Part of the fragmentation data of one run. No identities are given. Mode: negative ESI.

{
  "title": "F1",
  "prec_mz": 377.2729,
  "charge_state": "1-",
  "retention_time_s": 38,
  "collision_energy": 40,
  "peak_list": [[58.703, 343], [79.991, 311], [92.573, 340], [123.025, 409], [130.300, 355], [153.661, 352], [156.359, 331], [301.789, 1000]]
}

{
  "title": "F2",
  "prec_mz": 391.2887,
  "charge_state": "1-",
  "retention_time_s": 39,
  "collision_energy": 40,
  "peak_list": [[59.013, 1000], [77.915, 40], [236.896, 44], [268.026, 41], [301.807, 61], [313.916, 40], [375.831, 43]]
}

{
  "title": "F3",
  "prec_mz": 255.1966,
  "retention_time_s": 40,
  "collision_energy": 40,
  "peak_list": [[110.875, 46], [121.893, 43], [154.946, 112], [161.125, 56], [255.197, 1000]]
}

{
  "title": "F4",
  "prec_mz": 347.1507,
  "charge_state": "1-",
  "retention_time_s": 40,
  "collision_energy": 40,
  "peak_list": [[60.985, 76], [96.959, 701], [97.123, 93], [109.044, 82], [126.023, 76], [265.148, 1000], [301.788, 165], [305.317, 89]]
}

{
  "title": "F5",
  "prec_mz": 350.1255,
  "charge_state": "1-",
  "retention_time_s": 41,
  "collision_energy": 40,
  "peak_list": [[61.987, 100], [96.959, 720], [120.114, 76], [238.244, 69], [265.148, 1000], [301.797, 162], [322.177, 74], [350.125, 123]]
}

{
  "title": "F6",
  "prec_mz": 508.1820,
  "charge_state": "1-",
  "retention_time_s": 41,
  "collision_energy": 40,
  "peak_list": [[57.995, 106], [61.987, 1000], [162.874, 127], [183.875, 127], [301.801, 159]]
}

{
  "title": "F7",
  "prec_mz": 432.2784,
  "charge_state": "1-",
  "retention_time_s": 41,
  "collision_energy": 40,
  "peak_list": [[51.059, 107], [96.959, 1000], [113.096, 125], [144.976, 132], [301.783, 170], [432.279, 761]]
}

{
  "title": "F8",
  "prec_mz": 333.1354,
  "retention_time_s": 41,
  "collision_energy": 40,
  "peak_list": [[333.134, 286], [333.207, 1000], [333.278, 820], [932.095, 281], [1985.221, 323], [2288.411, 271]]
}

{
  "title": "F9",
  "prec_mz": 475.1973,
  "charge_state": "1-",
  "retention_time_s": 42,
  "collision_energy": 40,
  "peak_list": [[69.001, 820], [109.028, 856], [197.050, 882], [301.775, 1000], [301.807, 983]]
}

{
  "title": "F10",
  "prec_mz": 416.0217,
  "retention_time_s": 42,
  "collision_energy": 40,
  "peak_list": [[52.032, 209], [59.012, 1000], [201.141, 218], [210.215, 218], [252.219, 227], [295.362, 221], [301.785, 365], [331.689, 213], [396.262, 222], [404.702, 205]]
}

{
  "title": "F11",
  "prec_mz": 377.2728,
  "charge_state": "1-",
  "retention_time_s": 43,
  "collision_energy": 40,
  "peak_list": [[58.019, 564], [175.823, 824], [194.951, 707], [301.778, 1000]]
}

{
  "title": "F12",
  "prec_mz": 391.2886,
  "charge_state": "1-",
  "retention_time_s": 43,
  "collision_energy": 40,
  "peak_list": [[59.013, 1000], [83.005, 42], [134.926, 42], [141.996, 37], [301.768, 53], [301.803, 69]]
}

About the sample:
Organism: Homo sapiens; Rickettsia parkeri
Instrument: Thermo Q Exactive HF hybrid Orbitrap
Time: 4 days
Treatment: Rickettsia parkeri infection
Strain: A549
Material: A549 cells
Study: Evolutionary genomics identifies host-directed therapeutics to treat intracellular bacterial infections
